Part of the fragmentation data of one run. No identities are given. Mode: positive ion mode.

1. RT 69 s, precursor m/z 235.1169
{"mz": [113.0438,121.1152,123.0906,163.1328,165.0518,173.1362,175.1259,176.0858,189.0502,189.9537,191.0970,192.0476,193.0503,193.9898,203.0831,204.8649,207.0423,215.0768,216.0219,217.0107,218.1026,220.0747],
 "intensity": [122,116,67,132,224,164,129,80,317,179,999,129,293,59,141,62,685,299,145,338,85,324]}

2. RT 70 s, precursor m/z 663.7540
{"mz": [495.2338,496.2498,551.2620,552.2287,553.2482,607.2832,607.6241,608.2365,609.2683],
 "intensity": [184,64,668,261,62,999,55,366,49]}

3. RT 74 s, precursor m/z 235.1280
{"mz": [113.0795,121.1003,131.0506,163.0793,165.0164,175.1129,189.0861,190.0052,191.0740,192.0745,193.0327,202.9667,203.1476,205.1731,207.0151,208.0850,215.1481,216.1018,217.0989,217.8362,218.0776,220.0084],
 "intensity": [102,113,99,74,300,134,140,455,774,108,331,76,84,78,999,79,108,137,353,68,132,290]}

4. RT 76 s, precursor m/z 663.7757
{"mz": [495.2442,496.2550,551.2673,552.2607,553.2952,607.3114,608.2566,609.3223],
 "intensity": [148,54,659,293,46,999,385,75]}

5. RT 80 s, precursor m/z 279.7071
{"mz": [147.0504,148.0202,150.1197,153.0868,180.0358,182.0583,201.0664,205.0906,207.0283,214.9825,219.0361,220.1000,223.2155,229.9975,233.0612,234.0297,238.1893,247.9973,252.1234,259.9496,261.0602,262.1337],
 "intensity": [168,45,44,129,999,201,54,160,47,46,257,61,58,53,47,64,42,87,72,51,61,60]}

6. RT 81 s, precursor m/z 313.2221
{"mz": [123.1567,149.1848,151.1694,172.2112,196.0532,221.7919,227.2699,239.1871,253.1006,253.8586,257.2443,266.1364,266.9735,267.9492,276.0862,277.1999,282.1934,290.8029,294.0688,295.0135,296.9965,297.1549],
 "intensity": [659,295,390,999,289,311,309,361,322,465,796,335,296,330,347,288,327,283,882,999,453,295]}

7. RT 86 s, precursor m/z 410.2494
{"mz": [134.1256,162.0768,163.0877,190.0428,191.0196,283.1364,284.1660,289.0874,311.8279,336.1524,365.0548,368.1478,391.9667],
 "intensity": [55,334,69,680,111,999,254,288,45,48,43,46,51]}

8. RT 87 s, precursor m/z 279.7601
{"mz": [121.9904,147.1024,148.9232,153.0231,180.0105,182.0524,188.0661,200.9958,205.0584,219.0661,220.0365,231.1122,232.1020,233.0465,235.1004,248.0416,249.1079,252.0973,260.1198,261.1531,262.1449,263.0870],
 "intensity": [46,295,72,150,999,93,67,50,113,194,97,59,49,49,47,70,99,43,74,88,77,68]}

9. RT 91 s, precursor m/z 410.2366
{"mz": [134.1111,162.0779,190.0483,282.7773,283.1230,284.1511,289.0981,290.0074,320.9779,336.0749,346.1078,365.1003,391.0631,392.2082,393.2043],
 "intensity": [110,392,728,47,999,256,255,40,62,57,53,144,68,55,44]}

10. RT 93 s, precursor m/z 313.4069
{"mz": [120.9999,123.0801,161.0623,173.1437,207.0122,223.0430,231.9892,237.1355,238.0341,239.1236,253.9823,257.2195,257.8965,258.3042,267.1030,267.8662,289.7728,294.1446,295.0091,295.2658,297.0421,297.9064],
 "intensity": [229,540,272,269,181,169,533,178,175,391,242,999,166,251,190,299,178,607,967,185,526,377]}

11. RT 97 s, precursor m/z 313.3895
{"mz": [109.1298,111.1373,123.0840,125.0797,193.8967,203.9717,221.2603,238.1654,243.2784,252.1603,253.1306,254.0149,257.2021,267.1129,293.0713,293.8660,294.0536,295.0887,295.9325,298.0188,299.0787,305.2728],
 "intensity": [999,158,538,282,179,159,172,481,273,154,545,180,579,525,281,394,313,780,573,259,292,339]}

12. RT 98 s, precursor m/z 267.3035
{"mz": [107.1014,123.1396,143.0317,162.1279,167.0372,176.9909,189.0010,203.0304,205.0424,205.9512,207.1292,209.0907,213.1412,220.1745,221.0002,222.0479,225.2424,231.1276,248.1183,249.0309,250.0387,251.1167],
 "intensity": [55,51,130,95,117,60,511,209,399,47,63,215,52,53,84,76,46,465,418,999,200,59]}

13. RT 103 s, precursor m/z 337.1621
{"mz": [143.0844,189.0126,189.9795,205.0643,206.1068,221.0362,231.0502,249.1324,250.0188,267.0206,268.0689,303.0966,319.2682,319.9788],
 "intensity": [240,854,86,999,155,106,257,246,69,841,204,53,58,56]}

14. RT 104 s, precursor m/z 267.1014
{"mz": [121.0979,123.0645,135.0781,139.0355,143.1655,149.0488,189.0025,190.0741,191.1075,193.1294,205.0947,206.1317,219.0636,221.1006,229.0160,231.0918,247.1079,248.0664,248.2022,249.0791,250.0710,259.2722],
 "intensity": [99,92,170,152,146,116,693,97,78,348,403,122,105,98,84,121,999,517,86,639,275,104]}

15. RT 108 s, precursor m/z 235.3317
{"mz": [141.0843,149.1237,150.9307,157.9356,159.1792,165.0757,173.1593,175.1274,176.0827,177.0491,188.0624,189.1293,190.0005,191.1044,192.9604,203.0220,207.0702,216.0674,217.0578,218.1198,220.0429,221.0912],
 "intensity": [89,157,87,163,82,277,118,109,126,84,117,200,414,784,131,158,999,179,526,250,675,134]}

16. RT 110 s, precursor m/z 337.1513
{"mz": [143.0370,188.9892,189.9926,203.0369,205.0628,206.0870,221.1442,231.0174,231.9010,237.0246,249.0298,267.0445,268.0604,278.9564,300.9458,303.2751,317.9640,318.0889,318.8873,319.1135,320.0337,321.2506],
 "intensity": [349,647,83,57,999,220,209,309,56,58,308,893,152,40,44,41,108,50,57,42,74,61]}

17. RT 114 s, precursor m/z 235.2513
{"mz": [135.0683,147.1274,163.1342,165.0794,174.0728,175.0284,175.8913,179.0012,189.0220,189.9677,191.0787,192.0300,193.0039,193.1718,193.8673,203.0090,207.0668,208.0830,216.0863,217.0692,219.9803,223.0844],
 "intensity": [120,163,238,211,112,186,153,162,651,281,855,168,357,124,170,114,999,182,491,732,364,163]}

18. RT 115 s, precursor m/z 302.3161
{"mz": [105.0683,134.1202,156.1412,183.0799,189.0780,217.0882,221.0485,224.9304,227.1083,255.0177,259.0278,259.8036,267.1104,271.1564,274.8966,278.7261,279.2093,280.7732,282.9864,284.0499,285.1337,296.9907],
 "intensity": [54,47,42,77,42,55,69,42,197,82,63,47,51,106,44,81,42,187,144,999,247,44]}

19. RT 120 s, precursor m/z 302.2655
{"mz": [105.0806,155.0977,173.9933,185.1484,186.0217,189.2066,228.9522,246.0754,257.1031,259.7096,275.9905,279.9327,280.7209,282.9832,283.2000,284.0777,284.7942,285.0496,285.9736],
 "intensity": [65,54,43,66,41,47,52,53,58,42,40,43,149,213,151,999,78,213,63]}

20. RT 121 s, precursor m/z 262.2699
{"mz": [111.1047,126.0691,137.0679,176.0269,177.0811,178.1260,179.0680,192.1005,202.0444,204.0490,216.1057,219.0586,220.0759,221.0700,234.0796,244.0212,245.0693],
 "intensity": [78,274,43,46,930,144,72,73,224,274,89,373,999,123,237,612,207]}

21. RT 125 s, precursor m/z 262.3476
{"mz": [126.0861,176.1095,177.0855,178.0952,179.0732,192.0715,202.0647,204.0257,217.0248,219.0401,220.0827,221.0690,234.0960,244.0594,245.0741],
 "intensity": [238,53,866,112,41,67,174,234,46,292,999,124,172,680,169]}

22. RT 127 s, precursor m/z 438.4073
{"mz": [169.0827,199.0730,240.1104,253.1210,257.1001,270.0833,296.1248,303.0656,341.9040,342.3946,349.1411,351.1656,352.0688,369.1293,382.0653,393.1406,394.0581,396.0447,397.0199,402.0940,420.1831,421.1811],
 "intensity": [281,203,435,566,324,327,227,223,205,231,615,245,192,386,191,350,201,980,209,312,999,580]}

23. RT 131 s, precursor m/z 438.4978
{"mz": [141.1297,154.0994,169.1236,199.0844,240.1124,253.1441,270.0883,278.0623,341.1429,342.0544,349.1144,351.0438,369.2060,370.1053,393.1985,396.0392,396.9351,402.2452,419.1460,420.2014,421.1913,422.1706],
 "intensity": [107,133,135,257,322,590,202,122,187,191,491,184,485,181,495,669,111,369,124,999,375,157]}

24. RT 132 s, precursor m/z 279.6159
{"mz": [120.0949,148.0792,152.9964,174.0961,180.0432,182.1095,191.1313,205.0822,207.1715,219.0464,220.0351,233.1793,234.0449,248.0388,260.0329,261.0061,262.0781,263.1259],
 "intensity": [47,74,72,57,999,129,41,52,58,230,116,70,59,53,164,97,291,125]}

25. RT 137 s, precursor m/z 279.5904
{"mz": [120.0783,124.0883,148.9252,152.8678,164.9795,180.0619,182.0269,183.9912,191.1334,200.9965,205.0915,218.9954,220.0310,231.1198,245.2032,259.9997,260.9973,262.0764,263.1628],
 "intensity": [77,58,51,47,46,999,135,43,72,76,82,214,105,66,62,105,44,89,80]}

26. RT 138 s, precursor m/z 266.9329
{"mz": [143.0351,165.1533,177.1440,189.0696,191.0784,193.0621,203.0472,205.0625,206.0823,220.0081,231.0855,247.1053,247.9830,248.1705,249.0654],
 "intensity": [230,70,66,391,90,137,41,177,63,41,121,999,136,54,405]}

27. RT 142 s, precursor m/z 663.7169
{"mz": [495.2401,496.2427,551.2668,552.2649,607.2860,608.2880,609.2399,643.8876],
 "intensity": [170,49,597,236,999,323,64,59]}

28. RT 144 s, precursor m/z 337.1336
{"mz": [143.0652,144.0111,189.0213,190.0752,203.0047,205.0756,206.0548,221.0533,222.0261,231.0266,249.0107,265.1516,267.0267,268.0315,303.3484,318.0083,320.1922,321.3329],
 "intensity": [343,49,741,47,44,999,133,152,53,289,273,48,669,59,49,59,43,68]}

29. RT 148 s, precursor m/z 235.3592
{"mz": [118.0340,147.0106,159.0687,163.0720,165.0560,175.0233,175.9966,177.0565,189.1154,189.9729,191.0867,193.1359,193.8359,199.0514,203.1409,203.8893,207.0740,216.9508,217.1479,217.7523,218.0291,219.9624],
 "intensity": [125,150,356,479,462,412,147,130,364,539,999,337,194,160,417,139,926,283,363,148,179,702]}

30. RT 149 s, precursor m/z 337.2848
{"mz": [143.0447,144.0169,189.0150,189.9625,205.0881,206.0813,221.0078,231.0663,232.0513,249.0246,267.0229,268.0174,303.2540,317.9937,318.9981,319.2252,320.0423,321.2867],
 "intensity": [292,43,765,85,999,234,82,254,46,259,763,117,90,60,77,53,66,64]}

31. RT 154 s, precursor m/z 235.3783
{"mz": [159.0777,163.0674,165.0061,166.0216,173.9674,175.0350,188.0121,189.1140,189.9561,191.0625,191.9712,193.1044,193.9009,199.0999,201.1511,202.9966,207.0819,216.1078,217.0121,217.9923,220.0236,220.9796],
 "intensity": [120,228,203,101,94,177,238,349,330,741,80,148,192,139,82,96,999,98,318,76,336,168]}

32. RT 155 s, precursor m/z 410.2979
{"mz": [134.0872,156.1026,157.0748,162.0469,190.0410,191.0535,258.9908,275.0268,283.1301,284.1537,289.0726,290.1277,312.0232,336.1435,341.1908,363.9451,365.1376,390.2393,391.2627,392.2695,393.1248,401.4759],
 "intensity": [66,43,49,252,593,104,46,50,999,217,321,66,57,73,52,45,135,44,60,54,64,46]}

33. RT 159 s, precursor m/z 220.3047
{"mz": [161.1042,177.0993,178.1104,192.0189,201.0563,202.1167],
 "intensity": [695,128,119,47,71,999]}

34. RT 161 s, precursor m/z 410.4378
{"mz": [117.9905,134.0732,162.1439,190.0298,190.9034,257.0915,283.1477,284.1440,288.9427,336.0265,365.0997,366.9977,386.9446,390.9803,392.0368,392.8322,393.0395,394.1175],
 "intensity": [42,61,161,679,51,56,999,221,303,103,61,59,45,45,96,42,61,51]}

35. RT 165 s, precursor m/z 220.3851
{"mz": [133.0263,135.0840,143.1155,161.0833,177.0468,177.8969,178.1011,191.9037,201.0949,202.0948,203.0789,204.9906],
 "intensity": [50,41,52,726,218,48,41,44,156,999,134,52]}

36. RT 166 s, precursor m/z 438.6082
{"mz": [154.1068,169.0718,199.1583,240.0882,253.0996,257.1100,270.1383,296.1550,321.1138,341.2491,341.9861,349.1656,351.1003,352.1200,369.2018,381.9770,393.1680,396.0186,402.2517,420.2213,421.2699,422.1120],
 "intensity": [221,280,204,420,357,203,307,169,139,213,333,503,262,189,481,193,439,599,239,999,404,244]}

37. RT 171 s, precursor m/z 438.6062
{"mz": [154.1629,169.0992,199.1141,240.0664,253.1322,257.1348,270.1718,341.0896,341.9315,349.1536,350.1991,369.1725,370.1591,382.0534,393.2127,394.1133,395.9959,402.2207,419.1100,420.1861,421.2098,422.1204],
 "intensity": [236,349,177,379,358,244,195,197,238,514,163,395,157,179,339,158,706,200,268,999,541,257]}

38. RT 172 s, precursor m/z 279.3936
{"mz": [135.9903,145.1313,153.1424,154.0678,180.0389,182.0657,189.9837,192.1425,201.0410,218.9991,220.0139,230.1373,236.1887,242.0242,245.0933,247.9991,251.0255,252.1390,260.0418,261.0564,261.9981,276.8655],
 "intensity": [94,185,242,150,999,447,123,93,93,593,432,103,89,122,119,112,112,188,267,598,171,91]}

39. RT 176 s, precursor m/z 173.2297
{"mz": [126.9595,131.0065,148.8292,152.9892,154.9665,155.1795],
 "intensity": [285,496,47,58,999,267]}

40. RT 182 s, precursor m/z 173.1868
{"mz": [125.0172,132.9908,136.0844,139.0880,141.9893,143.0833,143.9283,146.0507,148.8875,149.0614,149.9281,152.9273,153.1272,154.0418,155.0863,156.8967,158.8656,166.9466],
 "intensity": [119,51,237,85,68,158,53,122,216,126,100,129,48,105,999,64,112,603]}

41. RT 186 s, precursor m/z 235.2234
{"mz": [140.8972,160.0218,163.1093,165.0350,165.9280,175.0562,179.1530,187.8294,188.0593,189.9604,191.0796,193.0713,194.0087,199.1439,203.8374,207.0507,208.0381,216.1372,217.0708,218.0275,220.0543,221.0840],
 "intensity": [214,189,264,253,146,528,227,254,247,906,938,405,234,143,357,999,185,763,984,217,772,209]}

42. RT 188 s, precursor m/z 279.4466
{"mz": [152.9898,154.0158,179.9929,187.2255,218.9798,219.9478,220.1506,221.0840,223.0974,223.9723,232.1697,233.0902,234.0522,236.2169,243.0427,248.0841,249.1381,250.0692,252.0956,260.0403,261.0765,262.0080],
 "intensity": [159,132,999,160,535,289,136,122,140,113,160,175,223,167,132,120,160,143,143,304,222,369]}

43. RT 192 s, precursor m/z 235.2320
{"mz": [135.0355,147.1060,157.9594,159.0276,163.0376,170.9732,173.0799,175.1265,176.0904,189.0774,189.8948,191.0958,193.0207,193.8988,205.0140,207.0562,216.0263,217.0988,217.9354,218.2125,220.0784,221.0422],
 "intensity": [185,177,71,101,174,69,116,105,135,411,209,655,305,99,80,999,173,731,151,144,502,125]}

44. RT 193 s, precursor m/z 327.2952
{"mz": [133.0933,177.0652,221.1053,239.0778,281.9228,283.1464,308.0618,308.9929],
 "intensity": [999,282,123,172,102,111,53,105]}

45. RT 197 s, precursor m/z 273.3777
{"mz": [137.0396,144.1060,177.0549,189.0544,195.1068,203.0552,204.0840,208.1435,209.0930,221.0204,224.9217,228.0349,231.0820,237.0687,238.0833,245.1005,254.0713,255.0719,256.0551,257.0570],
 "intensity": [40,676,88,42,94,246,44,55,43,86,50,61,110,259,41,68,45,999,313,51]}

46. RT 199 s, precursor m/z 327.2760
{"mz": [133.1095,177.0951,178.1318,198.9015,218.0553,220.0579,239.0949,265.0764,266.1124,267.2410,268.1251,281.9485,282.9932,285.2039,290.1799,294.1102,298.0980,308.0882,309.0414,310.0259,311.0309,317.0530],
 "intensity": [954,235,247,186,175,197,519,307,210,231,198,876,367,333,237,185,613,788,999,685,373,195]}

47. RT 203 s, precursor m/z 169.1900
{"mz": [109.0843,111.0916,121.0637,122.0218,131.0506,134.8421,139.0896,141.0531,149.0845,149.9883],
 "intensity": [421,377,999,197,279,186,414,409,394,820]}

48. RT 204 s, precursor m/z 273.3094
{"mz": [143.0515,144.1049,161.0673,169.0616,177.0722,178.0793,197.0758,198.0209,199.1093,200.9905,203.0155,210.1857,227.1519,228.1173,231.0894,237.0430,244.0650,244.8218,254.1565,255.1633,256.0977,256.9855],
 "intensity": [275,999,167,106,182,71,89,97,147,79,819,69,156,97,417,135,76,102,338,850,335,91]}

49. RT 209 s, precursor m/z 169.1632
{"mz": [109.0960,121.0490,122.0531,127.1156,137.9595,140.9874,152.0202],
 "intensity": [999,371,315,131,480,235,116]}

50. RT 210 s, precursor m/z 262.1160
{"mz": [126.0443,177.0767,178.0541,202.0926,204.0156,219.0567,220.0428,234.0110,243.0899,244.0615,245.0660],
 "intensity": [54,999,88,67,171,360,332,81,42,235,83]}

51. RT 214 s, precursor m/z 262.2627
{"mz": [126.0442,159.9398,176.0531,177.0453,178.1374,188.1562,191.0052,191.9958,202.0441,203.1067,204.0156,215.1465,216.0523,217.0917,219.0685,220.0723,227.0181,231.1005,234.0685,243.0994,244.0666,245.0556],
 "intensity": [85,59,60,999,196,50,60,79,184,77,131,67,49,207,468,375,78,95,79,168,346,369]}

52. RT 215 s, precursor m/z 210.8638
{"mz": [107.1247,109.1466,140.0838,141.0276,149.0497,151.1283,163.0532,167.0406,167.9268,169.0746,176.0101,176.9989,180.0219,181.1082,183.1444,191.0912,191.9715,193.0560],
 "intensity": [42,44,41,88,119,51,46,209,67,83,155,167,60,126,165,999,176,178]}

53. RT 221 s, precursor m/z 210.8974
{"mz": [106.9905,123.1608,127.1038,138.1610,147.0243,149.1609,151.0012,155.1780,163.1058,166.1660,167.0874,169.1132,173.1154,176.8605,177.1008,181.0238,183.1013,191.1169,192.1027,193.0504,193.2440,194.0988],
 "intensity": [67,102,140,90,59,165,80,78,135,193,228,77,55,58,82,96,549,999,95,255,67,297]}

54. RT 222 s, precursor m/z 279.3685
{"mz": [165.0660,176.0242,179.1067,180.0580,201.0292,201.9950,205.0609,207.0700,219.0209,231.0879,232.1767,233.0353,234.0887,236.1080,248.0734,249.0584,259.9978,260.1503,261.0797,261.2849,262.0191,263.0604],
 "intensity": [85,107,100,999,173,109,141,167,505,94,123,211,99,159,79,88,428,108,444,97,237,170]}

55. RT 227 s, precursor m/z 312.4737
{"mz": [117.1094,145.0930,167.1534,169.0949,172.1575,177.0289,188.0549,211.1264,223.1424,239.0694,252.1641,253.1027,266.9613,267.1293,270.0698,279.0156,283.1282,284.0158,293.1032,294.1121,294.9567,295.1913],
 "intensity": [189,192,173,84,181,619,360,100,107,141,116,157,107,112,126,115,177,181,999,633,256,168]}

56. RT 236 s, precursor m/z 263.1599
{"mz": [217.0197,245.0039,245.9961],
 "intensity": [129,999,140]}

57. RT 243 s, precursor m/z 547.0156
{"mz": [270.9944,284.9999,286.0292,297.1471,298.0738,461.2095,465.9992,483.0059,483.9953,485.2038,488.1402,503.0110,503.9695,504.9983,511.0256,512.0946,527.2379,528.0500,528.9349,529.2065,530.0099,530.9822],
 "intensity": [170,999,146,116,111,150,96,93,96,89,72,143,87,115,78,78,369,341,266,185,175,94]}

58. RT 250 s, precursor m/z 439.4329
{"mz": [169.0743,240.1229,241.0849,257.1249,258.1367,271.1365,350.1703,368.1460,396.1769,411.2248,412.2288,421.1935,422.1954],
 "intensity": [125,330,53,230,53,96,74,52,43,999,307,408,165]}

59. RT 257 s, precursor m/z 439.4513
{"mz": [169.0731,240.0698,257.1211,258.1725,271.1246,350.1600,368.1483,411.2380,412.2413,421.1943,422.2072],
 "intensity": [103,349,209,44,62,52,88,999,233,333,142]}

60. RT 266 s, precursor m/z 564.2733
{"mz": [295.1741,392.0846,443.0398,465.0545,501.1779,503.1644,515.0076,528.1243,529.1033,545.0729,546.1443,547.2359,548.2130],
 "intensity": [89,45,44,51,90,72,46,42,48,161,130,999,395]}

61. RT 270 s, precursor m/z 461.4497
{"mz": [255.0019,433.1989,434.1791,435.2919,442.1341],
 "intensity": [172,999,240,47,63]}

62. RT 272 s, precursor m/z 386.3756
{"mz": [268.0660,276.0300,281.0472,296.0930,332.0312,367.1039,368.1062,369.1068],
 "intensity": [46,46,41,76,43,198,999,245]}

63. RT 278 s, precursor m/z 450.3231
{"mz": [192.0521,193.0688,196.0361,196.9638,214.0096,219.1209,235.0631,350.1005,355.1354,360.0916,366.0735,367.0912,368.1361,378.1575,384.1241,396.1039,397.1218,402.1492,414.1123,415.0905,432.1040,433.0858],
 "intensity": [49,67,400,56,220,46,76,99,55,121,75,49,115,94,43,418,125,87,519,103,999,221]}

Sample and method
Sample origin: Fungi
MS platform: amaZon X
Preparation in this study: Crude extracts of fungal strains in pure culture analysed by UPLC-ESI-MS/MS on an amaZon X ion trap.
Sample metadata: method: UPLC-ESI-MS/MS, amaZon X; material: crude extract of pure fungal culture; setting: root endosphere isolate
Data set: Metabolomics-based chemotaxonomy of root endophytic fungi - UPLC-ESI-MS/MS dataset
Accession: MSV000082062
